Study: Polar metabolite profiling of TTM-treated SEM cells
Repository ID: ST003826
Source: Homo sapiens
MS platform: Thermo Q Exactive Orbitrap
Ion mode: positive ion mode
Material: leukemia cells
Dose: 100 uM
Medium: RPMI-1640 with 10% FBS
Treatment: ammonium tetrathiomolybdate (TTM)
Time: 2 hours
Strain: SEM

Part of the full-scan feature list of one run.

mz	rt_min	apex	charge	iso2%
160.181	10.23	1.6e5	-	-
297.193	10.23	1.6e5	-	-
305.028	10.23	1.5e5	-	-
244.191	10.23	1.2e5	-	-
137.046	10.23	1.0e5	-	-
344.109	10.23	1.0e5	-	-
382.078	10.23	9.9e4	-	-
414.078	10.25	5.3e5	-	-
236.125	10.25	1.4e5	-	-
231.062	10.25	1.4e5	-	-
313.144	10.25	1.3e5	-	-
249.046	10.27	4.3e5	-	-
352.105	10.27	2.9e5	-	-
173.045	10.27	2.4e5	-	-
217.032	10.27	1.8e5	-	-
403.086	10.27	1.4e5	-	-
291.119	10.27	1.2e5	-	-
332.109	10.27	1.1e5	-	-
164.056	10.29	5.9e5	-	-
305.099	10.29	4.8e5	-	-
209.004	10.29	3.1e5	-	-
235.093	10.29	3.0e5	-	-
319.125	10.29	2.4e5	-	-
327.083	10.29	1.9e5	-	-
365.070	10.29	1.7e5	-	-
448.364	10.29	1.6e5	-	-
436.060	10.29	1.5e5	-	-
371.109	10.29	1.4e5	-	-
173.056	10.29	1.3e5	-	-
305.049	10.29	1.3e5	-	-
391.136	10.29	1.1e5	-	-
373.125	10.29	1.0e5	-	-
341.099	10.29	9.2e4	-	-
312.129	10.31	7.3e5	-	-
335.109	10.31	3.2e5	-	-
480.136	10.31	2.7e5	-	-
386.072	10.31	2.1e5	-	-
231.012	10.31	1.9e5	-	-
356.098	10.31	1.4e5	-	-
339.112	10.31	1.1e5	-	-
449.142	10.31	9.6e4	-	-
331.114	10.31	9.4e4	-	-
326.109	10.33	6.1e5	-	-
431.131	10.33	2.0e5	-	-
307.066	10.33	2.0e5	-	-
249.120	10.33	1.9e5	-	-
269.107	10.33	1.5e5	-	-
226.035	10.33	1.3e5	-	-
302.099	10.33	1.3e5	-	-
240.051	10.33	1.2e5	-	-
315.083	10.35	2.5e5	-	-
461.017	10.35	1.9e5	-	-
252.993	10.35	1.6e5	-	-
327.072	10.35	1.3e5	-	-
256.092	10.35	1.1e5	-	-
244.046	10.39	8.4e5	-	-
352.124	10.39	7.4e5	-	-
221.077	10.39	3.1e5	-	-
142.027	10.41	3.0e5	-	-
482.998	10.41	1.9e5	-	-
243.098	10.41	1.8e5	-	-
329.049	10.41	1.3e5	-	-
252.145	10.41	1.2e5	-	-
207.062	10.43	4.8e5	-	-
213.124	10.43	2.3e5	-	-
309.102	10.43	1.8e5	-	-
374.120	10.43	1.2e5	-	-
367.095	10.43	1.1e5	-	-
449.092	10.43	1.1e5	-	-
183.114	10.45	3.5e5	-	-
294.102	10.45	1.7e5	-	-
500.025	10.45	1.6e5	-	-
316.126	10.45	1.4e5	-	-
259.045	10.45	1.1e5	-	-
243.027	10.46	3.3e5	-	-
290.147	10.46	1.4e5	-	-
248.088	10.46	1.2e5	-	-
271.043	10.48	9.9e4	-	-
335.074	10.50	7.0e5	-	-
128.035	10.50	6.2e5	-	-
299.088	10.50	1.7e5	-	-
357.056	10.50	1.6e5	-	-
345.082	10.50	1.3e5	-	-
436.343	10.50	1.2e5	-	-
413.023	10.50	1.1e5	-	-
301.054	10.50	1.1e5	-	-
112.095	10.50	1.1e5	-	-
316.114	10.52	3.3e5	-	-
198.040	10.52	2.6e5	-	-
283.020	10.52	2.5e5	-	-
431.081	10.52	1.9e5	-	-
274.033	10.52	1.8e5	-	-
117.066	10.52	1.6e5	-	-
222.983	10.52	1.2e5	-	-
166.050	10.52	1.1e5	-	-
373.076	10.52	8.8e4	-	-
185.092	10.54	9.0e5	-	-
172.061	10.54	7.4e5	-	-
365.119	10.54	3.4e5	-	-
391.088	10.54	3.4e5	-	-
218.066	10.54	3.3e5	-	-
117.114	10.54	3.0e5	-	-
324.130	10.54	2.7e5	-	-
219.098	10.54	2.5e5	-	-
295.125	10.54	2.3e5	-	-
150.998	10.54	2.2e5	-	-
203.067	10.54	2.0e5	-	-
434.130	10.54	1.7e5	-	-
454.157	10.54	1.5e5	-	-
347.060	10.54	1.3e5	-	-
401.070	10.54	1.3e5	-	-
168.029	10.54	1.1e5	-	-
100.076	10.54	1.1e5	-	-
275.038	10.56	1.6e5	-	-
223.075	10.58	2.0e5	-	-
263.088	10.60	5.9e5	-	-
316.067	10.60	4.0e5	-	-
395.130	10.60	1.7e5	-	-
112.051	10.60	1.6e5	-	-
263.055	10.60	1.3e5	-	-
406.135	10.60	1.2e5	-	-
313.030	10.60	1.1e5	-	-
372.114	10.60	1.1e5	-	-
296.098	10.62	9.3e5	1	-
246.061	10.62	6.9e5	-	-
255.091	10.62	5.6e5	1	-
201.051	10.62	2.2e5	-	-
361.077	10.62	1.8e5	-	-
412.146	10.62	1.6e5	-	-
331.066	10.62	1.6e5	-	-
401.120	10.62	1.4e5	-	-
482.152	10.62	1.4e5	-	-
346.114	10.62	1.4e5	-	-
244.191	10.62	1.3e5	-	-
447.126	10.62	1.2e5	-	-
324.060	10.64	3.2e5	-	-
279.083	10.64	2.0e5	-	-
354.140	10.64	1.6e5	-	-
428.277	10.64	1.3e5	-	-
273.038	10.66	6.8e5	-	-
447.068	10.66	5.7e5	-	-
317.098	10.66	1.9e5	-	-
144.139	10.66	1.5e5	-	-
419.082	10.66	1.3e5	-	-
323.117	10.66	1.2e5	-	-
248.077	10.68	9.3e5	-	-
270.061	10.68	3.2e5	-	-
323.109	10.68	2.5e5	-	-
303.083	10.68	2.0e5	-	-
452.141	10.68	2.0e5	-	-
460.110	10.68	1.8e5	-	-
589.953	10.68	1.8e5	-	-
377.072	10.68	1.8e5	-	-
379.135	10.68	1.8e5	-	-
370.077	10.68	1.7e5	-	-
353.119	10.68	1.6e5	-	-
198.149	10.68	1.3e5	-	-
272.144	10.68	1.2e5	-	-
166.098	10.68	1.1e5	-	-
222.061	10.70	5.8e5	-	-
342.083	10.70	3.5e5	-	-
225.080	10.70	3.1e5	-	-
545.962	10.70	3.0e5	-	-
551.970	10.70	1.6e5	-	-
437.141	10.70	1.2e5	-	-
567.971	10.72	6.3e5	-	-
318.094	10.72	3.2e5	-	-
691.070	10.72	3.1e5	-	-
553.063	10.72	2.3e5	-	-
339.113	10.72	1.9e5	-	-
173.045	10.72	1.7e5	-	-
399.104	10.72	1.5e5	-	-
530.974	10.72	1.5e5	-	-
97.992	10.72	1.4e5	-	-
309.093	10.72	1.2e5	-	-
529.970	10.73	2.5e5	-	-
525.031	10.73	1.3e5	-	-
536.166	10.73	1.2e5	-	-
508.044	10.75	2.2e5	-	-
412.110	10.77	5.4e5	-	-
340.124	10.77	4.0e5	-	-
571.000	10.77	3.6e5	-	-
153.066	10.77	3.2e5	-	-
468.136	10.77	2.3e5	-	-
400.088	10.77	1.9e5	-	-
363.104	10.77	1.7e5	-	-
257.077	10.77	1.2e5	-	-
259.093	10.77	1.2e5	-	-
201.059	10.77	1.1e5	-	-
261.072	10.79	8.8e5	-	-
161.056	10.79	4.9e5	-	-
398.130	10.79	3.9e5	-	-
746.100	10.79	2.9e5	-	-
417.065	10.79	2.6e5	-	-
307.114	10.79	2.0e5	-	-
462.125	10.79	1.9e5	-	-
530.991	10.79	1.8e5	-	-
407.130	10.79	1.6e5	-	-
180.045	10.79	1.5e5	-	-
128.144	10.79	1.3e5	-	-
